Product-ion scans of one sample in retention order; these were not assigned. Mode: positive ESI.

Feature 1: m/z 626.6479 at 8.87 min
{"peak_list": [[58.064, 39], [91.052, 32], [95.127, 2], [182.215, 2], [249.116, 2], [282.310, 3], [283.258, 4], [296.326, 22], [401.260, 2], [462.097, 2], [534.587, 30], [544.067, 2], [626.647, 100]]}

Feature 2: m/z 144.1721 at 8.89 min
{"peak_list": [[62.928, 34], [88.110, 5], [102.126, 5], [121.964, 100], [144.172, 23]]}

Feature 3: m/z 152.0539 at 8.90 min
{"peak_list": [[110.033, 11], [127.837, 2], [128.043, 4], [134.044, 2], [134.057, 2], [135.028, 12], [152.054, 100]]}

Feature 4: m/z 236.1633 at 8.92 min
{"peak_list": [[58.064, 4], [86.095, 100], [87.098, 46]]}

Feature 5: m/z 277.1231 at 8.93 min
{"peak_list": [[105.016, 8], [111.006, 5], [115.037, 5], [129.016, 10], [133.047, 26], [139.000, 8], [157.047, 100], [203.087, 9]]}

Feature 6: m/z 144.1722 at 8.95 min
{"peak_list": [[62.928, 35], [88.110, 5], [102.126, 5], [121.964, 100], [144.172, 21]]}

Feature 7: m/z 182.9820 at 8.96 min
{"peak_list": [[56.941, 30], [68.961, 4], [72.936, 35], [90.946, 10], [97.967, 7], [105.901, 4], [113.962, 100], [114.968, 5], [118.965, 20], [131.972, 35], [141.956, 14], [144.148, 5], [148.975, 6], [150.954, 5], [159.966, 23]]}

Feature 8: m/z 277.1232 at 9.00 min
{"peak_list": [[68.996, 6], [105.016, 6], [115.037, 10], [129.016, 11], [133.047, 29], [139.000, 7], [157.047, 100], [203.088, 5]]}

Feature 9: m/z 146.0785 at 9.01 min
{"peak_list": [[62.928, 13], [64.926, 41], [100.110, 7], [101.113, 4], [121.964, 16], [122.968, 13], [123.962, 100], [146.079, 22]]}

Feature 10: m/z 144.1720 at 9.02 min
{"peak_list": [[62.928, 29], [102.126, 5], [103.953, 4], [121.964, 100], [144.172, 24]]}

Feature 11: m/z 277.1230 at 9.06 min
{"peak_list": [[68.996, 9], [105.017, 8], [111.006, 7], [115.037, 8], [129.016, 13], [133.047, 30], [139.000, 9], [157.047, 100], [203.087, 10]]}

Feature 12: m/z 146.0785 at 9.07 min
{"peak_list": [[62.928, 11], [64.926, 39], [100.110, 6], [121.964, 16], [122.967, 13], [123.962, 100], [146.078, 20]]}

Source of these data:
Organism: Mus musculus
MS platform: Q Exactive
Study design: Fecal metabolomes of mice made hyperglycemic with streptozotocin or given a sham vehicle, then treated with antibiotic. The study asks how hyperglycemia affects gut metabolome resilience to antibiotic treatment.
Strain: C57BL/6J
Method: Q Exactive
Material: feces
Data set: Hyperglycemic Gut Antibiotic Resilience
